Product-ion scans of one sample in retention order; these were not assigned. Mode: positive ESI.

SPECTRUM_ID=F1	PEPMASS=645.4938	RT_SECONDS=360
    85.067	99
    326.797	64
    361.231	143
    362.237	77
    369.794	75
    381.303	99
    477.927	62
    547.344	73
    608.047	73
    642.478	557
    643.415	81
    643.484	131
    643.585	92
    645.492	1000

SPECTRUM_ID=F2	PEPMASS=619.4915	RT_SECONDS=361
    227.920	17
    309.952	30
    334.923	20
    337.231	34
    338.237	18
    339.249	157
    340.255	51
    351.957	18
    475.991	39
    477.981	38
    540.009	71
    558.010	21
    617.475	175
    619.490	1000

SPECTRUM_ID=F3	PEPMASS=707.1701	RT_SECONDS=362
    206.886	39
    208.178	33
    217.083	32
    225.058	39
    242.848	32
    330.847	55
    359.034	41
    369.353	35
    457.125	31
    532.455	33
    605.402	27
    673.346	28
    703.484	35
    707.167	1000

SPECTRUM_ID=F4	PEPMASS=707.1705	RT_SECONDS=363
    223.064	36
    225.058	33
    282.050	18
    299.073	33
    357.069	29
    361.017	18
    371.102	54
    372.104	33
    373.095	54
    374.108	28
    431.093	25
    447.129	20
    641.476	21
    707.170	1000

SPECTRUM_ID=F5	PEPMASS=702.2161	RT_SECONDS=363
    223.064	547
    297.082	450
    299.061	232
    300.064	201
    355.067	761
    356.069	284
    357.066	213
    359.025	296
    371.099	1000
    372.101	405
    429.088	588
    445.111	334
    447.118	256
    663.458	315

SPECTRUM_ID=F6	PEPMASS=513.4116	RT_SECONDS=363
    127.111	107
    258.819	91
    303.136	84
    378.344	91
    386.848	107
    420.033	97
    467.322	120
    476.774	78
    481.355	91
    495.426	156
    510.320	143
    510.441	81
    511.392	78
    513.414	1000

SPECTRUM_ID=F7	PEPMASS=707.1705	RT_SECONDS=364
    80.950	17
    114.064	15
    223.065	53
    225.061	19
    299.062	15
    342.943	16
    356.072	32
    357.068	26
    359.031	30
    373.100	43
    431.090	24
    446.123	16
    447.113	27
    707.166	1000

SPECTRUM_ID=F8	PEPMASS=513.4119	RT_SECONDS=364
    138.058	85
    219.906	83
    235.039	85
    241.179	85
    249.919	105
    284.254	74
    337.110	77
    346.962	80
    371.176	103
    375.278	80
    466.799	74
    511.411	108
    511.784	80
    513.412	1000

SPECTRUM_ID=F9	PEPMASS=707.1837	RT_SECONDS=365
    262.120	774
    345.765	717
    356.068	585
    357.062	566
    371.852	661
    373.097	811
    431.093	1000
    446.105	982
    447.114	887
    557.755	642
    630.308	755
    641.453	717
    665.383	547
    703.456	830

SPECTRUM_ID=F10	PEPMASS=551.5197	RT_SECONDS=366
    211.091	379
    265.222	690
    282.276	977
    299.306	1000
    387.832	414
    462.325	529
    469.843	494
    513.254	448
    513.454	506
    515.333	494
    533.451	437
    535.521	667
    549.399	517
    549.436	437

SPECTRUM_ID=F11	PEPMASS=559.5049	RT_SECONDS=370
    83.087	979
    114.908	653
    148.176	571
    286.831	714
    330.837	653
    342.768	673
    344.104	796
    345.914	694
    432.343	612
    462.691	571
    509.323	755
    516.966	714
    544.392	612
    557.439	1000

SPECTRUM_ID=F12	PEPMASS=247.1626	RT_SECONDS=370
    80.948	109
    107.966	63
    124.086	1000
    125.087	63
    148.087	65
    165.112	123
    189.046	52
    247.163	152

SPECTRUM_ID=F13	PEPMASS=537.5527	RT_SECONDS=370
    281.295	305
    282.279	1000
    283.280	174
    299.304	484
    300.310	115
    519.526	53

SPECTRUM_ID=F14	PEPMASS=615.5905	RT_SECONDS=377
    90.977	450
    98.986	562
    205.081	461
    207.003	450
    214.933	450
    312.920	371
    371.094	382
    411.974	337
    413.268	371
    422.224	393
    446.965	348
    599.575	427
    613.292	337
    613.465	1000

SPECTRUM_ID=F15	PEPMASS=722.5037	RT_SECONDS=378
    140.959	67
    190.906	56
    198.867	74
    311.133	58
    439.207	65
    495.262	64
    496.277	86
    551.336	99
    607.411	58
    608.406	100
    663.453	83
    664.459	141
    685.436	1000
    686.434	208

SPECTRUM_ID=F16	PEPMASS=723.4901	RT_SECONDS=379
    551.336	58
    607.381	54
    663.447	121
    685.438	1000
    686.443	386

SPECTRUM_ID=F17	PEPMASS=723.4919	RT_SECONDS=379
    495.263	56
    551.324	52
    607.391	85
    608.390	56
    663.453	212
    664.454	57
    685.432	1000
    686.441	423
    687.447	40

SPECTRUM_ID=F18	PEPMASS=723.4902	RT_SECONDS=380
    495.261	77
    551.328	157
    607.390	120
    608.394	42
    663.456	165
    664.458	56
    685.436	1000
    686.436	388
    687.444	104

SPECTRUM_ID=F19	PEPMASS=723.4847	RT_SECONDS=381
    495.270	42
    551.332	63
    607.390	52
    663.456	142
    664.454	61
    685.437	1000
    686.440	284
    687.437	42

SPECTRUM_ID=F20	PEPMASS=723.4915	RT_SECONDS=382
    495.262	47
    607.388	63
    608.393	44
    663.457	187
    664.453	67
    685.437	1000
    686.439	230
    687.460	73

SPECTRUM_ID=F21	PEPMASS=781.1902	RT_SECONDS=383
    184.070	186
    223.069	93
    300.052	109
    354.176	100
    355.065	250
    356.064	126
    360.045	93
    371.110	195
    372.099	212
    373.101	267
    443.846	133
    666.983	109
    778.219	112
    781.191	1000

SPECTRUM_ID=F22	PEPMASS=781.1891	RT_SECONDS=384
    124.084	59
    223.063	31
    266.994	28
    297.080	41
    299.051	32
    342.022	54
    355.066	97
    356.085	39
    357.059	34
    371.102	113
    372.101	66
    373.096	96
    447.115	48
    781.189	1000

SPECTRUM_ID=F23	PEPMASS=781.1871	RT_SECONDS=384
    223.062	65
    355.075	105
    356.074	42
    357.065	51
    358.067	53
    371.101	75
    372.109	99
    373.104	77
    374.093	42
    431.085	50
    448.128	43
    505.105	41
    663.446	48
    781.187	1000

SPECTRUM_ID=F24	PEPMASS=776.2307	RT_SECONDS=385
    281.047	258
    285.006	240
    297.081	518
    299.062	579
    341.022	222
    355.070	957
    356.079	299
    357.069	240
    359.026	326
    371.101	1000
    372.106	579
    429.091	390
    445.120	686
    503.103	299

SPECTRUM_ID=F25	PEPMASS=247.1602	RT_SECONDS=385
    80.950	45
    83.062	68
    90.977	62
    124.087	1000
    125.087	131
    164.937	55
    165.109	60
    178.974	68
    206.131	64
    231.116	62
    235.897	43

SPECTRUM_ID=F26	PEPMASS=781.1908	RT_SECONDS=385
    167.049	40
    223.062	54
    286.008	42
    299.068	61
    355.074	73
    357.060	39
    371.099	100
    372.100	102
    380.779	38
    430.084	55
    432.080	43
    445.114	62
    446.120	52
    781.187	1000

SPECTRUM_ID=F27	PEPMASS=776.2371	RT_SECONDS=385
    223.063	363
    240.857	190
    266.996	273
    281.050	204
    299.064	194
    355.067	1000
    356.062	177
    359.021	273
    371.098	896
    372.098	329
    373.094	177
    429.087	246
    447.109	170
    503.111	242

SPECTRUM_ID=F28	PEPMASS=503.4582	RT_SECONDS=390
    158.966	197
    165.921	121
    194.079	95
    217.081	105
    277.143	105
    288.929	92
    299.000	98
    353.919	108
    435.794	105
    436.946	115
    460.981	105
    466.107	95
    501.136	125
    503.456	1000

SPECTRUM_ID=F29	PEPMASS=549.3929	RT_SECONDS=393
    200.886	403
    219.060	463
    258.818	657
    266.997	507
    281.293	478
    285.800	403
    298.347	418
    300.803	448
    312.297	537
    384.865	433
    447.712	418
    490.977	642
    495.001	507
    549.393	1000

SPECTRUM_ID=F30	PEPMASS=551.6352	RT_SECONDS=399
    80.948	353
    242.847	116
    251.137	127
    281.851	145
    283.812	153
    336.840	160
    353.883	142
    363.791	120
    375.881	120
    415.774	120
    463.846	135
    530.688	145
    549.358	164
    551.638	1000

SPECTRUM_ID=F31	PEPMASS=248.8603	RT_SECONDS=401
    80.949	357
    82.945	140
    117.960	66
    124.087	1000
    125.032	63
    165.108	59
    193.091	44
    206.141	44
    206.899	44
    213.017	53
    221.899	76
    247.169	108

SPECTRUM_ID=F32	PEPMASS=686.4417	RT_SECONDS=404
    173.153	109
    211.129	128
    223.888	99
    251.105	102
    274.119	131
    308.037	112
    351.061	93
    363.931	96
    411.027	160
    591.501	134
    683.437	99
    683.543	121
    684.454	172
    686.439	1000

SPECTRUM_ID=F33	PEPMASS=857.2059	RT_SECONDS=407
    223.070	74
    223.087	95
    227.037	70
    355.067	95
    356.073	74
    357.067	87
    371.110	154
    373.099	93
    447.123	120
    491.693	72
    534.602	87
    627.971	70
    855.207	1000
    857.207	899

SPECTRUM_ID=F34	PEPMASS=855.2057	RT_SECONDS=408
    167.056	52
    282.039	56
    299.068	73
    355.070	240
    356.071	107
    357.069	77
    371.098	270
    372.104	89
    373.098	50
    446.136	75
    447.115	54
    817.244	51
    852.249	52
    855.210	1000

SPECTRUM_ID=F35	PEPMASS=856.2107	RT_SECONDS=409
    184.886	63
    206.893	54
    225.042	62
    239.093	54
    254.818	52
    256.817	57
    355.070	70
    371.103	99
    373.100	171
    374.082	70
    445.119	142
    447.122	126
    522.126	55
    856.207	1000

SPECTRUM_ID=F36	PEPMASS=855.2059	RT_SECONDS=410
    223.067	96
    294.986	75
    299.056	74
    301.058	88
    355.075	100
    356.067	144
    357.067	126
    371.106	133
    372.101	170
    400.737	81
    417.031	72
    430.091	144
    556.668	74
    855.208	1000

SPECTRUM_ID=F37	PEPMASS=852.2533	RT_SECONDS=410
    286.008	353
    297.078	654
    299.062	471
    300.062	375
    301.050	221
    334.127	228
    355.070	743
    362.812	331
    371.096	1000
    429.082	500
    430.053	243
    545.302	235
    563.796	228
    776.414	353

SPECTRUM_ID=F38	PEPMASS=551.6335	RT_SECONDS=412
    80.947	132
    90.974	117
    184.890	117
    190.897	136
    199.009	128
    216.919	249
    223.892	210
    265.102	187
    298.347	117
    326.948	109
    451.173	121
    479.223	113
    548.404	109
    551.633	1000

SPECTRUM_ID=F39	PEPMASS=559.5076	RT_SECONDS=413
    80.948	253
    171.040	102
    223.883	87
    226.955	119
    275.099	102
    284.800	89
    284.938	115
    291.054	80
    342.769	76
    348.750	76
    440.839	80
    500.313	80
    556.541	102
    559.511	1000

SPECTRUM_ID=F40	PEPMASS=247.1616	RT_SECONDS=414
    80.951	68
    83.061	66
    124.088	1000
    125.086	69
    144.004	41
    148.086	94
    164.963	81
    213.012	79
    228.223	41

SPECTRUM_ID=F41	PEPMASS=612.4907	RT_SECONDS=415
    80.947	262
    82.949	254
    107.971	254
    174.995	302
    413.996	254
    458.744	262
    466.889	262
    554.291	246
    562.755	286
    595.473	294
    609.351	286
    609.489	286
    610.077	246
    612.492	1000

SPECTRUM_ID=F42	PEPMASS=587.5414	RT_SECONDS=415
    190.899	124
    206.896	85
    244.845	79
    251.040	96
    254.828	129
    291.871	107
    299.138	142
    382.766	76
    418.870	92
    421.747	79
    512.022	85
    543.391	83
    566.619	94
    587.545	1000

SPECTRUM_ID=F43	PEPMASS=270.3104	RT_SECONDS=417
    135.969	76
    146.945	63
    251.175	60
    254.306	127
    270.314	1000

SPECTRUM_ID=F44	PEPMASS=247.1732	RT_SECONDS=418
    80.949	111
    124.087	1000
    125.088	80
    129.941	46
    137.956	67
    148.085	139
    176.998	52
    202.060	67
    206.142	46
    240.865	49

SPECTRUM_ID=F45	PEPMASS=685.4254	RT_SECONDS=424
    170.998	73
    206.896	122
    213.000	99
    292.952	65
    313.936	65
    323.128	86
    324.740	84
    374.735	71
    391.874	80
    393.002	67
    430.992	65
    475.278	69
    551.846	69
    685.435	1000

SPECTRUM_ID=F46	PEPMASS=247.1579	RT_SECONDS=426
    124.087	1000
    125.088	102
    147.950	52
    149.089	51
    165.110	65
    206.137	94

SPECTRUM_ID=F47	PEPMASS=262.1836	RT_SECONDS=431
    80.951	71
    126.028	89
    126.054	74
    147.000	77
    178.093	59
    185.014	77
    189.092	82
    203.070	84
    217.110	51
    219.995	51
    234.886	92
    238.879	82
    251.905	54
    262.185	1000

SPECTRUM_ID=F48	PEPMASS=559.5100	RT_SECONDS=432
    135.002	119
    184.884	129
    198.859	105
    209.906	139
    236.904	116
    247.926	139
    261.980	133
    264.858	129
    272.977	143
    289.791	105
    298.866	150
    299.128	122
    492.989	126
    559.516	1000

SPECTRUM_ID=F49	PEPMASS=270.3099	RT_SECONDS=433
    186.173	1000
    210.056	939
    254.142	879

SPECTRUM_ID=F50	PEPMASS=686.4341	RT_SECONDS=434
    80.947	365
    190.890	406
    274.915	375
    280.893	365
    304.989	417
    346.858	417
    355.071	385
    442.147	458
    445.267	385
    465.390	344
    555.646	427
    651.217	458
    684.784	417
    686.428	1000

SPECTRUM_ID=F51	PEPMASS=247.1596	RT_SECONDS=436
    80.948	67
    124.086	1000
    181.974	47
    206.142	111
    247.163	151

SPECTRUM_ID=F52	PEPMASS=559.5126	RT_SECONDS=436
    80.950	134
    196.862	73
    200.840	89
    216.914	75
    225.884	66
    226.943	77
    238.920	99
    312.941	66
    326.880	70
    353.278	127
    356.026	70
    357.912	110
    557.484	73
    559.515	1000

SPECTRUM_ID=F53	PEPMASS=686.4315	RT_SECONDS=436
    165.928	162
    175.003	198
    177.086	157
    207.138	152
    216.920	223
    300.053	183
    369.290	239
    421.808	167
    438.204	173
    496.834	167
    534.997	167
    643.201	269
    684.522	213
    686.439	1000

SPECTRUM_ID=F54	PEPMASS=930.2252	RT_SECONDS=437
    186.968	208
    226.949	275
    254.979	208
    266.004	225
    266.994	219
    355.072	303
    357.077	213
    371.095	219
    373.099	332
    412.944	219
    525.868	236
    592.671	219
    645.636	219
    930.228	1000

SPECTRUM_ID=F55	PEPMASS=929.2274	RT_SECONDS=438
    184.888	103
    221.087	188
    299.056	138
    351.059	118
    355.067	106
    371.100	118
    371.174	135
    400.181	150
    447.114	112
    500.032	121
    526.974	121
    534.824	100
    662.659	121
    929.228	1000

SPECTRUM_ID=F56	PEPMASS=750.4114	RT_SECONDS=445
    190.166	94
    206.898	101
    208.887	106
    219.093	99
    226.961	91
    242.926	106
    299.021	126
    660.137	106
    693.345	185
    697.348	131
    709.381	1000
    710.383	528
    711.385	415
    712.377	175

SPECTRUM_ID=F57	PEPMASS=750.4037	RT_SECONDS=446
    158.964	105
    216.924	193
    226.944	140
    367.066	102
    653.319	140
    682.793	97
    693.372	105
    694.336	147
    709.200	93
    709.314	95
    709.380	1000
    710.381	390
    711.380	623
    712.379	160

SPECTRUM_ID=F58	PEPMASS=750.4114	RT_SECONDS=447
    216.922	270
    218.919	122
    219.096	113
    226.949	122
    460.788	116
    631.444	127
    654.321	127
    693.331	111
    695.371	113
    709.382	1000
    710.267	134
    710.388	333
    711.381	669
    712.410	109

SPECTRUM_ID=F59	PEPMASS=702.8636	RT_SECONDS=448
    90.974	121
    158.964	410
    175.047	113
    216.921	132
    226.953	1000
    232.895	108
    294.938	102
    298.883	121
    362.921	108
    430.909	747
    431.917	162
    498.907	111
    566.886	119
    670.358	105

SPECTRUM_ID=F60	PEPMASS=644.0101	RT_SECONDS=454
    188.914	95
    218.910	104
    288.918	87
    301.984	84
    302.869	87
    345.749	118
    463.896	150
    511.274	92
    551.966	87
    552.060	98
    553.682	87
    565.217	92
    585.190	95
    644.016	1000

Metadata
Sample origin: Homo sapiens
MS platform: maXis
Preparation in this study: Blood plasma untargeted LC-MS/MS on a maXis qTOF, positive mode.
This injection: method: LC-MS/MS positive mode maXis; clinical group: after antibiotics; material: blood plasma; treatment: probe drugs (omeprazole, dextromethorphan, caffeine, midazolam); time: 300 min after dosing
Study: INN - Drug Metabolism Blood
